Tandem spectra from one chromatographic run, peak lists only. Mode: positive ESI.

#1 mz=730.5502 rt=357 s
{86.0979, 3}
{124.9997, 9}
{184.0724, 100}
{185.0750, 46}
{712.5819, 18}
{728.2603, 8}

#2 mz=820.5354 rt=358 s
{162.9540, 1}
{184.0735, 9}
{627.5283, 1}
{637.4603, 1}
{732.5588, 5}
{733.5599, 28}
{761.4529, 13}
{820.5378, 100}

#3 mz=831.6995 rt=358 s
{184.0727, 44}
{185.0753, 3}
{459.2267, 2}
{625.5286, 2}
{627.5336, 9}
{628.5243, 2}
{628.5488, 2}
{646.4855, 2}
{647.4932, 2}
{648.4968, 7}
{732.5529, 54}
{744.5507, 6}
{755.5289, 2}
{763.4322, 2}
{763.4685, 3}
{771.5010, 3}
{772.4896, 11}
{773.5898, 3}
{814.5173, 2}
{831.6899, 100}

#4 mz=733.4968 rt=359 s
{125.0003, 7}
{184.0730, 100}
{185.0760, 42}
{731.2109, 8}

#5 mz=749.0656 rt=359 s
{184.0690, 37}
{223.0594, 22}
{371.1046, 86}
{528.5266, 68}
{616.1932, 37}
{727.5677, 100}
{732.5463, 13}
{734.5953, 13}

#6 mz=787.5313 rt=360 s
{184.0735, 63}
{185.0750, 6}
{186.0787, 6}
{668.4995, 8}
{727.5624, 17}
{727.5974, 7}
{728.4322, 4}
{728.4763, 32}
{729.5914, 100}
{730.5937, 8}
{733.5552, 3}
{754.5249, 3}
{770.5646, 9}
{782.6080, 5}

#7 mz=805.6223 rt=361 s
{184.0732, 22}
{600.5110, 1}
{621.4861, 1}
{622.4855, 5}
{645.4782, 1}
{732.5515, 2}
{745.4764, 1}
{746.4828, 5}
{769.4583, 1}
{769.4833, 1}
{782.5690, 5}
{787.6082, 1}
{805.6155, 100}

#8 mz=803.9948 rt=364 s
{184.0735, 86}
{185.0770, 11}
{621.4874, 12}
{745.4736, 10}
{758.5698, 5}
{782.5660, 84}
{783.5698, 100}
{784.5751, 49}

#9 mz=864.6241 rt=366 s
{184.0732, 11}
{540.5322, 4}
{806.5664, 100}
{864.6219, 30}

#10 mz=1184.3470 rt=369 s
{184.0726, 8}
{621.4866, 9}
{745.4651, 5}
{745.5057, 4}
{759.5850, 8}
{780.5422, 6}
{781.5118, 7}
{782.5711, 63}
{783.5556, 9}
{783.5881, 7}
{804.5461, 100}
{805.5310, 9}
{806.5476, 7}
{1184.3339, 26}

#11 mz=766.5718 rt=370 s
{184.0727, 25}
{624.5037, 3}
{625.5075, 27}
{758.5676, 71}
{766.5687, 100}

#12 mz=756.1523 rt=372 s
{184.0731, 100}
{185.0741, 5}

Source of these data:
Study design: Plasma untargeted metabolomics and lipidomics of scleroderma patients at low or high risk of pulmonary arterial hypertension (PAH) compared with healthy controls. High-risk patients underwent catheterization and were classed as normal, borderline or PAH. Blood was drawn at rest and at peak exercise.
This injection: method: reversed-phase LC-MS, positive mode, QTOF; run type: pooled QC
Data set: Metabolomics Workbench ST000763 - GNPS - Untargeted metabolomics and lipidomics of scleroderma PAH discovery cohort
